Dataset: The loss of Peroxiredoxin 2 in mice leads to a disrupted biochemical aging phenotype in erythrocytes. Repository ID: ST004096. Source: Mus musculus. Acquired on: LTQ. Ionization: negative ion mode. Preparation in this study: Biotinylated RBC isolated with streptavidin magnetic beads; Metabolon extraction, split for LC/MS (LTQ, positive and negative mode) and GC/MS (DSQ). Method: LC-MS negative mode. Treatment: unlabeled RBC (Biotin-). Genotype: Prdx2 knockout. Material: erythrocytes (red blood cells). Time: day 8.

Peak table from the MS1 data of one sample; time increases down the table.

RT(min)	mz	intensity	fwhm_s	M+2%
2.97	267.0	2.4e3	9	-
2.97	424.2	2.0e3	2	-
2.98	330.1	1.9e3	5	-
2.98	272.7	1.7e3	11	-
2.99	296.3	1.5e3	2	-
2.99	320.6	2.3e3	5	-
2.99	630.4	1.6e3	3	-
3.00	312.7	1.9e3	5	-
3.01	314.5	1.3e3	4	-
3.01	417.6	1.3e3	7	-
3.02	328.2	2.0e3	5	-
3.02	501.6	1.8e3	3	-
3.02	268.3	1.7e3	5	-
3.03	228.9	9.1e3	12	-
3.03	156.3	2.3e3	15	-
3.03	160.2	2.2e3	5	-
3.03	208.2	1.8e3	10	-
3.03	216.2	1.4e3	16	-
3.04	250.8	4.2e3	10	-
3.04	250.2	1.7e3	10	-
3.04	326.9	1.7e3	2	-
3.05	603.5	4.4e3	2	14
3.05	556.0	2.4e3	2	-
3.06	313.2	1.9e3	4	-
3.06	326.4	1.6e3	4	-
3.06	456.3	1.6e3	5	-
3.06	400.9	1.5e3	8	-
3.07	311.2	7.1e3	3	-
3.07	334.6	2.9e3	7	-
3.07	325.3	1.4e3	3	-
3.07	518.4	1.4e3	6	-
3.08	463.2	2.5e3	2	-
3.09	226.0	1.6e4	2	-
3.09	228.2	7.2e3	3	-
3.09	829.2	2.6e3	4	-
3.09	312.8	1.8e3	4	-
3.09	440.3	1.7e3	5	-
3.09	390.5	1.3e3	7	-
3.09	385.1	5.3e3	2	-
3.09	312.4	3.4e3	8	-
3.09	350.5	1.6e3	11	-
3.09	258.2	1.5e3	4	-
3.10	418.0	1.7e3	5	-
3.10	434.4	1.4e3	2	-
3.10	310.2	1.4e3	9	-
3.11	330.4	2.1e3	4	-
3.12	302.1	1.4e3	4	-
3.12	329.0	3.8e3	3	-
3.12	286.7	2.1e3	12	-
3.12	341.9	1.7e3	4	-
3.12	409.7	1.5e3	2	-
3.13	508.9	9.9e3	4	-
3.13	327.9	6.5e3	4	-
3.13	325.8	6.0e3	4	-
3.13	511.0	4.4e3	3	-
3.13	773.8	3.9e3	4	-
3.13	300.3	2.7e3	10	-
3.13	775.7	2.3e3	3	-
3.13	251.4	1.4e3	3	-
3.13	339.0	1.3e3	3	-
3.14	289.8	1.6e4	2	-
3.14	287.7	1.5e4	2	-
3.14	303.6	1.3e4	2	-
3.14	462.2	9.7e3	3	18
3.14	305.7	8.7e3	2	-
3.14	304.9	6.7e3	2	-
3.14	316.8	5.8e3	3	-
3.14	507.0	4.9e3	2	-
3.14	280.1	4.8e3	2	-
3.14	278.1	3.8e3	3	-
3.14	325.0	2.2e3	8	-
3.14	261.3	1.5e3	4	-
3.14	340.1	1.5e3	4	-
3.14	429.1	1.4e3	5	-
3.14	289.2	6.3e3	4	-
3.14	647.4	6.0e3	2	13
3.15	385.0	5.1e3	2	21
3.15	316.5	2.8e3	15	-
3.15	343.9	1.4e3	3	-
3.16	254.4	5.1e3	5	-
3.16	411.5	2.6e3	3	-
3.16	192.2	2.6e3	2	-
3.16	327.1	2.1e3	10	-
3.18	273.0	2.0e3	5	-
3.18	315.3	1.9e3	5	-
3.18	274.3	1.8e3	10	-
3.18	330.7	2.8e3	5	-
3.18	326.3	1.6e3	4	-
3.19	144.2	4.3e3	9	-
3.20	462.2	8.5e3	2	14
3.20	204.2	1.5e3	14	-
3.21	440.5	1.9e3	6	-
3.21	339.3	1.7e3	14	-
3.21	370.8	2.1e3	3	-
3.22	258.8	2.0e3	3	-
3.22	490.4	1.3e3	4	-
3.23	266.5	2.6e3	9	-
3.23	356.7	2.2e3	6	-
3.24	385.1	4.0e3	2	-
3.24	691.4	4.0e3	2	-
